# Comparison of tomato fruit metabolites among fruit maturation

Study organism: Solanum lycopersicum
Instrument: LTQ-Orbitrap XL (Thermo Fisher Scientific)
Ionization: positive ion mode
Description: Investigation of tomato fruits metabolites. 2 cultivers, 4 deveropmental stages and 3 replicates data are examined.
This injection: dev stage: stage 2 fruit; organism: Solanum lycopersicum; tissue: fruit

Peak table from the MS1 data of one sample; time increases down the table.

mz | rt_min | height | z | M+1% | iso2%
287.060 | 10.40 | 5.3e4 | - | - | -
356.113 | 10.40 | 5.3e4 | - | - | -
753.196 | 10.40 | 3.9e4 | 2 | 62 | -
355.092 | 10.43 | 2.8e5 | 1 | 17 | -
389.181 | 10.43 | 1.7e5 | 1 | 17 | -
434.238 | 10.43 | 1.4e5 | 1 | 24 | -
963.376 | 10.43 | 1.4e5 | - | - | -
551.123 | 10.43 | 1.3e5 | - | - | -
181.050 | 10.43 | 9.6e4 | - | - | -
163.036 | 10.43 | 8.2e4 | - | - | -
371.170 | 10.43 | 7.9e4 | - | - | -
745.210 | 10.43 | 6.4e4 | 2 | 46 | -
355.047 | 10.43 | 5.8e4 | - | - | -
536.197 | 10.43 | 5.3e4 | - | - | -
568.163 | 10.43 | 4.8e4 | - | - | -
355.052 | 10.43 | 4.3e4 | - | - | -
355.163 | 10.43 | 4.1e4 | - | - | -
355.151 | 10.43 | 4.0e4 | - | - | -
355.114 | 10.45 | 2.9e5 | 1 | 18 | -
549.254 | 10.45 | 2.5e5 | 1 | 28 | -
566.281 | 10.45 | 9.5e4 | 1 | 29 | -
796.187 | 10.45 | 6.7e4 | - | - | -
632.176 | 10.45 | 5.7e4 | - | - | -
355.059 | 10.45 | 4.9e4 | - | - | -
391.115 | 10.45 | 4.9e4 | - | - | -
355.147 | 10.45 | 4.7e4 | - | - | -
1088.254 | 10.45 | 3.9e4 | - | - | -
400.160 | 10.48 | 2.8e5 | 1 | 22 | -
374.076 | 10.48 | 1.4e5 | 2 | 31 | -
387.201 | 10.48 | 1.1e5 | 1 | 25 | -
455.027 | 10.48 | 9.1e4 | - | - | -
543.135 | 10.48 | 8.6e4 | 2 | 50 | -
145.028 | 10.48 | 7.2e4 | - | - | -
198.684 | 10.48 | 5.3e4 | - | - | -
246.041 | 10.48 | 4.7e4 | - | - | -
733.156 | 10.48 | 4.0e4 | - | - | -
559.109 | 10.50 | 2.9e5 | 2 | 51 | -
377.084 | 10.50 | 1.7e5 | 1 | 18 | -
753.162 | 10.50 | 1.5e5 | 1 | 32 | -
382.062 | 10.50 | 1.5e5 | 2 | 32 | -
